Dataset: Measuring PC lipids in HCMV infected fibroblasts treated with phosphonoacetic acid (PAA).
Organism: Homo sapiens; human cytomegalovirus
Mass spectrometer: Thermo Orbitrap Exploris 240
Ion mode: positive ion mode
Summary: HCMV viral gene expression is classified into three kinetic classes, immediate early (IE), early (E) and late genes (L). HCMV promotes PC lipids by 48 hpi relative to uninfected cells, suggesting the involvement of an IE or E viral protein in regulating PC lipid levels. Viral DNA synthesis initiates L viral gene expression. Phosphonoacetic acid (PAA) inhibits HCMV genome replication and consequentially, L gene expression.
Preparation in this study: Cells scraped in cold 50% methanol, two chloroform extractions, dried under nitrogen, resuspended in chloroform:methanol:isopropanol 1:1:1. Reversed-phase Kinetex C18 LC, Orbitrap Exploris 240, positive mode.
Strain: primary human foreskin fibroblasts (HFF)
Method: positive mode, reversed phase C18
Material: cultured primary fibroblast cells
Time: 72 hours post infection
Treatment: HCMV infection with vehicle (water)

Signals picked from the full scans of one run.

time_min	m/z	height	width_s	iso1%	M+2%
18.46	526.1714	7.7e4	10	-	-
18.46	738.5497	6.9e4	24	-	-
18.47	835.2394	1.0e5	46	-	-
18.47	610.6243	8.1e4	11	-	-
18.47	691.4049	8.1e4	32	-	-
18.47	561.1596	7.5e4	16	-	-
18.47	241.2219	7.4e4	33	-	-
18.47	238.1671	7.2e4	30	-	-
18.49	804.6063	8.4e4	7	-	-
18.49	511.8471	8.2e4	5	-	-
18.50	862.6471	1.0e5	18	-	-
18.50	540.4467	9.7e4	10	-	-
18.50	207.1856	9.3e4	65	-	-
18.52	448.3421	1.4e5	9	-	-
18.52	533.4024	8.0e4	11	-	-
18.52	574.4465	7.9e4	34	-	-
18.55	482.4046	1.3e5	10	-	-
18.57	871.6475	1.8e5	10	75	-
18.58	566.8883	8.8e4	22	-	-
18.58	520.4357	7.6e4	26	-	-
18.60	556.4416	8.7e4	57	-	-
18.65	526.1712	7.9e4	10	-	-
18.66	591.4365	1.1e5	37	-	-
18.66	234.1852	9.8e4	32	-	-
18.71	719.4361	1.1e5	46	-	-
18.71	906.2593	1.0e5	94	-	-
18.71	626.2822	8.0e4	52	-	-
18.73	680.7024	9.4e4	26	-	-
18.73	578.4414	9.3e4	16	-	-
18.73	306.2904	9.0e4	81	-	-
18.74	496.4197	9.3e4	26	-	-
18.74	712.4864	8.0e4	74	-	-
18.76	468.3892	1.0e5	9	-	-
18.76	223.1805	6.9e4	30	-	-
18.76	628.4989	6.9e4	9	-	-
18.78	258.1800	1.5e5	19	-	-
18.79	691.4049	1.1e5	26	-	-
18.81	201.2042	1.3e5	54	-	-
18.81	545.4391	7.4e4	11	-	-
18.86	614.4833	8.8e4	65	-	-
